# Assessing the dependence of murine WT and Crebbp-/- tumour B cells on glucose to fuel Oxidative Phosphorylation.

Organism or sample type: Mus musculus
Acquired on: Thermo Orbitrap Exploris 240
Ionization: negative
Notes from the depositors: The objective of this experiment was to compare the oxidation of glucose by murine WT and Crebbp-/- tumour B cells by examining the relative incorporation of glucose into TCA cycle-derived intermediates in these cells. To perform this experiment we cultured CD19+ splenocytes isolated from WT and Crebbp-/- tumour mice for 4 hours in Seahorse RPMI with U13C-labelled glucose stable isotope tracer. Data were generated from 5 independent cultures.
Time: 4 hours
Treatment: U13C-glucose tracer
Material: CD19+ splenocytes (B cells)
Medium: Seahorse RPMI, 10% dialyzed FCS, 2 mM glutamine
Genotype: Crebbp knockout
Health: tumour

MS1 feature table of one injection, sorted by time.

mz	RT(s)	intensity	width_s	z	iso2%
254.875	615	8.8e4	111	-	-
186.965	615	3.2e4	14	-	-
98.967	616	9.5e4	10	-	-
228.921	616	3.8e4	13	-	-
238.910	617	1.2e5	124	-	-
342.135	617	3.1e4	142	-	-
310.130	617	3.0e4	27	-	-
310.871	617	3.0e4	92	-	-
138.971	618	8.7e4	10	-	-
169.985	618	5.8e4	6	-	-
136.962	619	8.0e4	153	-	-
166.975	619	4.2e4	7	-	-
267.953	621	3.8e4	6	-	-
454.829	621	3.0e4	8	-	-
254.904	622	2.1e5	9	-	-
314.896	622	1.2e5	11	-	-
272.914	622	9.5e4	12	-	-
428.006	622	6.7e4	15	-	-
406.025	622	4.8e4	13	-	-
330.861	622	4.3e4	12	-	-
236.893	622	4.0e4	10	-	-
247.057	622	3.9e4	9	-	-
350.891	622	3.4e4	6	-	-
428.838	622	3.3e4	12	-	-
196.933	622	3.2e4	9	-	-
73.030	623	4.8e5	19	-	-
216.919	623	2.5e5	12	-	-
308.048	623	2.3e5	13	-	-
98.956	623	1.6e5	13	-	-
216.909	623	1.3e5	8	-	-
252.915	623	1.2e5	15	-	-
196.923	623	7.1e4	5	-	-
336.878	623	6.7e4	11	-	-
118.942	623	5.7e4	10	-	-
232.884	623	4.6e4	14	-	-
175.937	623	3.7e4	8	-	-
412.860	623	3.6e4	13	-	-
216.906	623	3.3e4	11	-	-
97.960	623	3.0e4	13	-	-
270.925	624	1.9e5	19	-	-
175.015	624	7.7e4	4	-	-
238.901	624	5.0e4	11	-	-
330.892	624	3.2e4	18	-	-
348.903	625	1.3e5	34	1	-
525.982	625	4.3e4	40	-	-
226.108	625	3.6e4	267	-	-
111.009	627	2.1e5	11	1	-
176.019	627	9.8e4	8	-	-
86.033	628	3.5e4	8	-	-
98.967	629	9.4e4	14	-	-
152.927	630	9.9e4	203	-	-
449.998	632	5.3e4	106	-	-
278.890	633	3.8e4	113	-	-
172.993	636	3.3e4	85	-	-
209.030	637	7.8e4	78	-	-
313.004	637	3.3e4	49	-	-
442.017	638	1.3e5	16	-	-
447.034	638	4.4e4	14	-	-
252.924	638	3.0e5	42	-	-
348.912	638	5.2e4	32	-	-
215.056	638	5.1e4	164	-	-
189.040	638	4.0e4	17	-	-
482.961	639	8.8e4	25	-	-
253.924	639	3.2e4	46	-	-
487.978	640	6.3e4	27	-	-
149.009	640	6.1e4	94	-	-
154.966	641	8.1e4	17	-	-
175.025	641	3.5e4	15	-	-
272.883	642	5.0e5	4	-	-
195.906	642	4.2e5	4	-	-
274.872	642	2.7e5	12	-	-
192.911	642	1.4e5	4	-	-
273.883	642	1.0e5	5	-	-
350.860	642	9.8e4	9	-	-
197.895	642	9.1e4	9	-	-
165.058	642	8.2e4	6	-	-
114.934	642	6.1e4	9	-	-
275.872	642	4.0e4	17	-	-
234.914	644	2.2e5	42	-	-
312.891	644	1.4e5	36	-	-
330.902	644	1.3e5	34	-	-
117.929	646	1.2e5	4	-	-
123.946	646	8.9e4	10	-	-
165.058	647	9.0e4	10	-	-
326.916	648	2.2e5	8	-	-
324.914	648	1.9e5	8	-	-
250.942	648	1.5e5	8	-	-
246.936	648	1.4e5	8	-	-
98.967	648	1.0e5	277	-	-
404.880	648	4.1e4	8	-	-
408.886	648	3.8e4	7	-	-
328.920	649	1.9e5	9	-	-
248.939	649	1.6e5	8	-	-
325.916	649	9.7e4	8	-	-
247.938	649	7.7e4	8	-	-
406.882	649	3.9e4	9	-	-
205.035	651	5.7e4	20	-	-
229.072	652	3.2e4	187	-	-
312.972	653	4.9e4	56	-	-
73.030	657	4.7e5	60	-	-
116.983	657	3.2e4	35	-	-
286.014	658	1.7e5	163	-	-
346.004	658	3.5e4	133	-	-
260.892	659	6.0e4	103	-	-
350.860	659	4.5e4	12	-	-
164.035	660	4.0e4	269	-	-
194.030	661	8.8e4	31	-	-
193.026	661	1.3e5	40	-	-
330.027	661	3.7e4	110	-	-
173.009	662	1.4e5	24	-	-
307.995	662	8.6e4	130	-	-
272.883	663	3.2e5	4	-	-
192.912	663	1.1e5	4	-	-
158.944	663	9.5e4	183	-	-
238.898	664	3.5e4	70	-	-
165.058	665	8.6e4	16	-	-
519.145	665	3.8e4	112	-	-
541.127	665	3.6e4	104	-	-
294.993	666	5.9e4	33	-	-
198.954	666	4.0e4	187	-	-
195.033	666	3.2e4	62	-	-
238.870	669	4.3e4	12	-	-
242.873	669	3.0e4	10	-	-
240.871	670	5.7e4	11	-	-
234.872	670	3.2e4	13	-	-
585.047	671	4.7e4	8	-	-
237.871	671	3.5e4	15	-	-
230.904	671	3.1e4	163	-	-
136.950	672	7.2e4	166	-	-
590.064	672	5.3e4	6	-	-
83.025	673	4.8e4	17	-	-
294.868	676	4.9e4	114	-	-
243.087	679	3.7e4	144	-	-
301.978	679	3.1e4	186	-	-
224.093	682	3.1e4	141	-	-
192.920	683	1.6e5	245	-	-
165.058	685	8.2e4	20	-	-
273.883	687	6.2e4	8	-	-
215.092	687	3.1e4	96	-	-
216.934	689	4.7e4	177	-	-
341.971	689	3.9e4	212	-	-
162.960	692	3.7e4	42	-	-
210.918	696	4.2e4	210	-	-
330.039	697	3.1e4	127	-	-
232.925	698	1.0e5	154	-	-
165.058	700	8.6e4	57	-	-
73.030	705	4.5e5	10	-	-
227.092	705	4.1e4	290	-	-
258.891	707	6.9e4	190	-	-
74.025	708	1.6e5	60	-	-
386.182	708	3.3e4	235	-	-
226.895	708	3.0e4	103	-	-
176.942	711	1.2e5	183	-	-
81.046	713	5.7e5	5	-	-
73.030	719	4.7e5	45	-	-
269.103	719	3.3e4	205	-	-
313.931	719	3.2e4	85	-	-
235.954	720	5.9e4	139	-	-
89.024	721	4.8e5	10	-	-
282.906	721	3.0e4	75	-	-
195.906	724	4.2e5	5	1	-
90.971	724	3.9e5	137	-	-
272.883	724	2.9e5	5	-	-
117.929	724	1.9e5	4	-	-
192.911	724	1.4e5	5	-	-
114.934	724	6.9e4	4	-	-
196.903	724	6.1e4	7	-	-
118.927	724	4.3e4	7	-	-
196.904	724	3.9e4	13	-	-
162.960	726	5.1e4	67	-	-
89.024	728	4.6e5	7	-	-
145.098	732	4.4e4	13	-	-
89.024	735	4.8e5	8	-	-
581.262	735	3.8e4	243	-	-
74.025	736	1.6e5	12	-	-
96.977	738	8.2e4	326	-	-
89.024	740	4.6e5	5	-	-
90.971	741	3.9e5	12	-	-
377.142	741	7.2e4	236	-	-
89.024	747	4.9e5	16	-	-
444.199	748	3.4e4	191	-	-
293.176	749	4.3e4	262	-	-
74.025	752	1.6e5	73	-	-
315.045	752	3.7e4	14	-	-
154.947	753	1.6e5	176	-	-
293.063	753	9.8e4	13	-	-
229.062	753	8.3e4	12	-	-
253.077	753	4.8e4	12	-	-
193.026	753	3.3e4	14	-	-
504.151	753	3.2e4	11	-	-
131.083	754	1.4e5	12	-	-
384.192	754	1.0e5	13	-	-
271.081	754	7.6e4	13	-	-
238.128	754	5.0e4	304	-	-
331.010	754	3.2e4	11	-	-
369.198	754	3.0e4	9	-	-
195.086	755	2.0e5	12	-	-
213.084	755	6.0e4	13	-	-
178.060	755	5.9e4	11	-	-
362.148	755	5.1e4	13	-	-
